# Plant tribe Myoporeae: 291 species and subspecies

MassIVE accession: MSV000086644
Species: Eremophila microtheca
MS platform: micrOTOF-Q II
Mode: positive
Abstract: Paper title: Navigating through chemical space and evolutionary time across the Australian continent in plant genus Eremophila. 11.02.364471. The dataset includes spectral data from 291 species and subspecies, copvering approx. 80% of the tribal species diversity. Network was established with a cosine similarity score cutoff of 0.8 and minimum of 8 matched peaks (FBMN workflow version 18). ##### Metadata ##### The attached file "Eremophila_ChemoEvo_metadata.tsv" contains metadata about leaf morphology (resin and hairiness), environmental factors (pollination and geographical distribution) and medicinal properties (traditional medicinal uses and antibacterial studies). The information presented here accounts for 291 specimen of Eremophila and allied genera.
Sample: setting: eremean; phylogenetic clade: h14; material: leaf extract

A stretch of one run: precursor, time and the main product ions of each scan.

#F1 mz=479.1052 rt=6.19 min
163.0387 115
317.0652 999
318.0658 152
319.0665 26

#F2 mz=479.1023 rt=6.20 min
163.0390 133
302.0422 21
317.0653 999
318.0687 152
319.0682 25

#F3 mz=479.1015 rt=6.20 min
163.0388 120
317.0652 999
318.0683 125

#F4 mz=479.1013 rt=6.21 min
163.0382 138
317.0643 999
318.0689 135
319.0688 26

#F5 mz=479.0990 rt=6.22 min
163.0374 147
302.0336 24
317.0642 999
318.0704 143

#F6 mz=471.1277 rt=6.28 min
71.0481 118
73.0264 32
85.0279 210
111.0441 39
127.0412 56
129.0547 58
135.0539 32
163.0398 999
164.0445 66
165.0446 34
175.1061 33
325.0876 56
326.0918 32
469.2851 39

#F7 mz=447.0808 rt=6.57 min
125.0854 61
146.0423 53
163.1474 60
271.0626 999
272.0610 185
287.0501 116
287.0993 84
318.9938 58

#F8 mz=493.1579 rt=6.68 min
153.0912 50
177.0538 999
178.0583 131
178.1153 65
195.0654 56
339.1070 191
340.1087 88

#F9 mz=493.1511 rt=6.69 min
89.0423 54
145.0286 98
177.0555 999
178.0579 213
321.0916 53
339.1072 172
340.1123 81

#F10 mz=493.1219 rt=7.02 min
177.0544 225
317.1252 41
331.0809 999
332.0667 139
332.2045 48
333.0842 69
339.1102 40

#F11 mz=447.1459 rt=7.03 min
97.0274 53
121.0621 51
121.1179 41
145.0254 141
165.1432 59
177.0533 999
178.0571 140
251.1653 72
253.1017 41
271.0592 161
272.0566 61
287.0500 49

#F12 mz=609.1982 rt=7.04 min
97.0255 149
116.0414 22
167.0346 106
177.0538 999
178.0573 103
195.0649 28
195.1001 26
217.0813 29
235.1575 25
245.0775 28
253.1084 22
267.0924 38
291.0852 172
292.0875 27
309.0993 66
310.1077 38
339.1024 36
447.1718 37

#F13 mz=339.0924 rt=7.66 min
81.0328 42
97.0263 73
104.1217 57
145.0257 352
149.0946 42
162.0835 42
177.0530 999
177.1316 39
178.0577 117

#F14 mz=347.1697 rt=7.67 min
71.0500 122
109.1018 246
127.1120 117
187.0378 138
189.0542 941
190.0550 144
203.0700 198
207.0674 401
208.0708 106
221.0886 94
229.1284 86
243.1023 182
244.1085 86
255.0975 108
269.1152 104
311.1632 323
329.1728 999
330.1801 204

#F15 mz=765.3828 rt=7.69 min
127.1111 80
207.0619 50
208.0656 30
319.1830 29
329.1752 238
330.1735 47
347.1861 999
348.1885 201
365.1935 26

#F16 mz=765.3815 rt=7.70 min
127.1112 85
207.0661 49
319.1930 42
329.1739 257
330.1775 37
347.1848 999
348.1871 209
349.1935 21
365.1991 43

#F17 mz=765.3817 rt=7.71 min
127.1120 87
207.0672 31
319.1949 33
329.1754 230
330.1745 62
347.1852 999
348.1872 219
349.1917 29
365.1951 26

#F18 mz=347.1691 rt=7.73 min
71.0500 141
109.1013 208
127.1120 160
189.0553 952
190.0585 117
201.0541 77
203.0700 202
207.0653 448
208.0689 65
221.0814 81
231.1006 80
243.1022 191
255.1018 95
285.1839 93
311.1644 276
312.1682 79
329.1746 999
330.1817 186

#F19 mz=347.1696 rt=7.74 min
71.0489 140
109.1015 167
127.1128 201
187.0384 129
189.0545 826
190.0598 122
201.0547 83
203.0699 214
207.0655 442
215.1054 62
243.1025 134
255.1008 115
269.1142 69
283.1641 68
311.1634 320
312.1674 70
329.1740 999
330.1776 209

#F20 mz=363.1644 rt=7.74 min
109.1017 265
127.1117 205
187.0399 180
189.0567 410
203.0714 258
205.0509 298
207.0614 382
221.0794 310
229.1182 158
243.0988 175
245.0822 151
255.1031 166
269.1106 144
285.1888 243
311.1645 387
327.1591 187
329.1714 999
347.1763 163

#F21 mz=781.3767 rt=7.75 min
127.1126 254
128.1209 43
223.0591 233
329.1729 101
330.1838 46
335.1813 73
345.1660 182
346.1624 76
347.1846 565
348.1802 116
363.1839 999
364.1815 279
365.2122 93
381.1841 180
383.1998 73
399.1626 40
399.2119 43
400.2320 42

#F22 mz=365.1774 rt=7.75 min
109.1029 228
127.1123 140
189.0557 590
203.0694 197
205.0520 126
207.0638 622
208.0677 117
221.0768 159
231.0971 183
243.0997 223
255.0993 126
283.1652 120
285.1787 306
311.1668 360
327.1614 110
329.1732 999
330.1758 224
347.1813 134

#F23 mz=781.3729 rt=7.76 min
127.1092 207
223.0625 188
223.1696 47
224.0598 47
249.1307 45
329.1663 91
330.1758 45
345.1685 192
346.1703 48
347.1838 723
348.1919 197
363.1820 999
364.1777 212
365.1874 194
381.1979 85
382.1914 61
383.2016 48
398.2159 56

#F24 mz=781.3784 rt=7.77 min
109.1049 41
127.1134 263
128.1143 43
223.0636 348
329.1969 75
330.1779 58
345.1686 284
346.1724 47
347.1841 827
348.1873 150
363.1806 999
364.1837 235
365.1930 192
381.1876 119
383.2019 117
384.2081 41
400.2342 67
401.3072 45

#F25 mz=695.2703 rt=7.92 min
97.0281 368
119.9117 66
167.0371 699
168.0405 60
177.0543 838
178.0560 143
207.1363 253
208.1311 70
273.0694 65
291.0877 999
292.0896 162
303.1036 55
309.0945 362
310.0949 135
311.0844 57
339.1107 59
365.1749 64

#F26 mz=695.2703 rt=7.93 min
97.0305 300
167.0340 870
168.0420 56
177.0553 999
178.0535 83
189.1354 37
207.1364 300
208.0630 47
208.1431 80
245.0806 70
260.1183 39
273.0750 92
273.1206 41
291.0858 952
292.0890 150
309.1010 468
310.1008 118
339.1058 47

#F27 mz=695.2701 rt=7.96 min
97.0279 205
167.0342 628
168.0429 24
177.0550 645
178.0598 89
189.0882 24
207.1384 219
208.1466 33
217.0794 20
225.1510 26
245.0838 74
247.2283 21
273.0801 55
291.0846 999
292.0908 117
309.0925 299
310.1026 60
339.1022 24

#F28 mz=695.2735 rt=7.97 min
97.0281 276
167.0339 805
168.0342 109
168.0852 32
177.0554 765
178.0572 146
189.1196 59
207.1364 280
208.1329 34
245.0812 116
263.0952 35
273.0706 56
274.0794 39
291.0878 999
292.0908 217
309.0960 359
310.1013 99
339.1121 34

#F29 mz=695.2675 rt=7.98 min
97.0276 306
167.0348 999
168.0384 58
177.0538 776
178.0623 72
207.1417 132
208.1390 59
245.0750 113
255.0944 29
273.0757 103
291.0875 893
292.0883 120
309.0946 389
310.0941 101
339.1185 34

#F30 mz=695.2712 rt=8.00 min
97.0263 350
113.0594 78
167.0349 960
168.0368 65
177.0533 875
178.0720 55
207.1374 336
217.0961 51
245.0763 95
263.0976 55
273.0867 115
291.0873 999
292.0909 204
309.1028 400
310.0948 139
339.1147 70
365.2052 61
471.1703 53

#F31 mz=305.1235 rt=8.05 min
81.0687 104
85.0640 72
187.0380 137
189.0568 427
190.0560 81
195.1178 70
201.0563 141
207.0622 128
213.0543 137
227.0757 66
231.1054 100
232.1081 70
241.1171 284
243.1008 192
269.1169 999
270.1220 144
287.1282 241
288.1310 73

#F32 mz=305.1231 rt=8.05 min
165.0666 66
187.0362 297
189.0528 322
201.0757 91
207.0629 105
213.0538 105
225.1268 83
227.0691 152
231.0663 84
240.0805 81
241.1194 145
242.1189 93
243.1005 77
254.0947 75
254.1359 69
269.1185 999
270.1162 141
287.1283 125

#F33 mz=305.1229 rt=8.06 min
85.0674 95
187.0435 219
189.0555 282
190.0472 60
201.0627 70
203.0763 64
207.0645 84
213.0572 114
227.0677 144
228.0712 81
231.1000 77
240.0762 72
241.1263 240
243.1043 87
243.1553 70
269.1159 999
270.1165 251
287.1343 88

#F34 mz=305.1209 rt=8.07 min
81.0689 86
161.0559 64
187.0443 218
189.0559 320
190.0615 75
203.0775 78
207.0655 106
207.1200 81
212.0756 79
213.0590 144
225.1396 71
227.0660 131
241.1211 144
243.1018 157
254.0957 98
269.1180 999
270.1239 217
287.1360 100

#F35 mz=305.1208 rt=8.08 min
159.0814 73
183.0779 73
187.0400 274
189.0517 434
201.0615 173
203.0769 96
207.0656 118
213.0471 188
214.1033 73
223.1073 180
227.0679 161
231.0643 71
231.0962 99
241.1224 218
243.1024 148
269.1171 999
270.1231 237
287.1235 208

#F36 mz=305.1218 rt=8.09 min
81.0695 60
184.0914 67
187.0406 194
188.0400 79
189.0533 277
201.0577 105
213.0489 175
214.0677 75
225.1203 66
227.0659 146
240.0778 69
241.1188 231
243.1146 162
254.1121 95
259.1358 71
269.1162 999
270.1174 119
287.1277 171

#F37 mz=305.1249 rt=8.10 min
161.0571 83
185.0562 132
187.0395 251
189.0541 625
201.0547 130
207.0710 81
213.0553 221
223.1114 94
227.0751 160
231.0666 110
240.0788 97
241.1198 287
242.1225 87
243.1045 189
254.0914 97
269.1175 999
270.1204 224
287.1253 166

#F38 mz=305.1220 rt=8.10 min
81.0696 95
85.0629 84
187.0383 220
189.0543 418
190.0652 145
201.0592 104
203.0683 108
205.0469 70
207.0665 116
213.0544 164
219.0664 66
227.0761 128
240.0848 71
241.1230 328
243.0991 205
269.1161 999
270.1198 244
287.1337 127

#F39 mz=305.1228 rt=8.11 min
81.0684 56
175.0760 62
187.0369 169
189.0528 349
190.0605 89
203.1069 52
213.0528 112
223.1174 74
226.0664 58
227.0748 142
231.0914 66
240.0882 97
241.1196 240
243.1010 149
254.0950 99
269.1180 999
270.1175 111
287.1202 175

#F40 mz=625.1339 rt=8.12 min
85.0343 64
163.0433 59
177.0553 285
178.0633 49
287.0544 999
288.0609 93
288.1063 89
301.0604 59
339.0995 129

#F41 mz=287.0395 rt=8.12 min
99.1030 480
107.0946 538
153.0164 999
158.1124 586
162.1639 596
179.0370 596
201.0529 643
241.1226 730
269.1142 941

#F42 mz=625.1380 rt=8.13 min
177.0542 581
178.0589 115
287.0546 999
288.0532 261
301.0880 50
321.1089 76
339.1195 114
588.4379 43

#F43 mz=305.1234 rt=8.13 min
85.0645 87
163.0356 64
187.0396 255
189.0535 354
201.0522 73
207.0714 113
213.0561 192
227.0739 145
229.0917 64
231.0913 89
240.0784 134
241.0844 63
241.1227 153
242.1197 90
243.1018 148
269.1166 999
270.1137 107
287.1292 213

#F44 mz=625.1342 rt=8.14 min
177.0567 519
178.0590 76
287.0563 999
288.0580 171
289.0460 32
321.0980 48
339.1049 46

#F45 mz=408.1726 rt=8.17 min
69.0357 49
81.0693 48
85.0271 50
127.0417 136
129.0847 55
145.0498 56
155.0685 999
156.0728 165
169.0878 92
173.0790 57
187.0638 161
205.0672 74

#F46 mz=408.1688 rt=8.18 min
81.0324 68
85.0280 118
99.0416 38
108.0441 66
109.0294 73
127.0394 174
145.0469 96
155.0701 999
156.0837 113
157.0816 48
169.0836 72
187.0567 142
188.0625 53
205.0739 90

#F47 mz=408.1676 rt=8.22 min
81.0311 38
81.0711 78
85.0282 54
108.0423 40
109.0289 172
109.0747 38
126.0548 35
127.0386 170
145.0542 54
155.0701 999
156.0771 60
169.0848 133
174.0788 34
186.0674 43
187.0612 183
188.0637 67
205.0773 44

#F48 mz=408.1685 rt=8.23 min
68.0228 47
69.0318 102
81.0723 62
85.0282 104
108.0566 49
109.0282 204
127.0393 220
145.0493 91
155.0718 999
156.0783 123
169.0854 98
173.0807 52
174.0744 51
187.0592 253
188.0579 63
205.0701 90

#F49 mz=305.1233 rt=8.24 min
173.1329 53
187.0387 270
189.0566 332
190.0572 59
201.0611 68
201.1109 72
203.0686 64
207.0745 85
213.0504 167
225.1237 55
227.0684 185
240.0751 105
241.1215 344
243.1068 168
254.0883 67
269.1180 999
270.1161 113
287.1270 219

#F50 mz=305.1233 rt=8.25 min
81.0696 70
85.0655 122
187.0389 260
189.0545 431
201.0562 78
203.0654 72
207.0705 127
213.0538 162
215.0707 62
227.0766 116
231.0661 98
240.0736 75
240.1158 58
241.1219 225
243.1015 155
269.1179 999
270.1248 163
287.1314 163

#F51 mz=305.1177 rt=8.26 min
81.0703 87
163.0430 55
171.0673 58
187.0377 306
188.0469 55
189.0525 420
207.0635 122
213.0606 132
227.0714 114
231.1016 101
240.0742 71
241.1222 215
243.0997 126
244.1048 82
254.0955 79
269.1163 999
270.1227 235
287.1281 146

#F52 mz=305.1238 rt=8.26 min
81.0692 72
85.0648 74
187.0367 278
189.0573 346
201.0554 68
201.0813 78
207.0618 87
213.0545 194
214.0568 80
223.1142 69
231.0644 91
231.0995 75
240.0803 71
241.1232 275
254.0923 67
269.1146 999
270.1177 215
287.1263 229

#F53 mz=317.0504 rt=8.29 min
91.0569 75
95.0856 74
171.0792 78
274.0444 88
281.1890 67
301.1493 79
302.0429 999
303.0418 198

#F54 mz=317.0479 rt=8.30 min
97.0608 62
169.1131 54
199.1064 61
245.1007 53
302.0419 999
303.0483 217

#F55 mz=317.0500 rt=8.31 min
162.0956 41
168.0050 77
189.1082 36
227.0773 32
261.0616 29
274.0521 29
301.0242 46
302.0434 999
303.0577 116

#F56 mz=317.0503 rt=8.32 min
109.0612 22
168.0088 21
274.0442 39
302.0414 999
303.0451 169

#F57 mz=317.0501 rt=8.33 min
125.0958 22
168.0047 30
241.0883 21
302.0407 999
302.1779 20
303.0474 135
304.0488 27

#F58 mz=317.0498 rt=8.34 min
109.1092 28
168.0101 42
210.1195 24
286.0764 22
302.0422 999
303.0450 180
304.0517 26

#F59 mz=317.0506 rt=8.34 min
168.0053 24
302.0420 999
303.0458 194

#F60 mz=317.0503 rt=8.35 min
137.0263 30
168.0096 43
171.0838 21
302.0414 999
303.0451 187
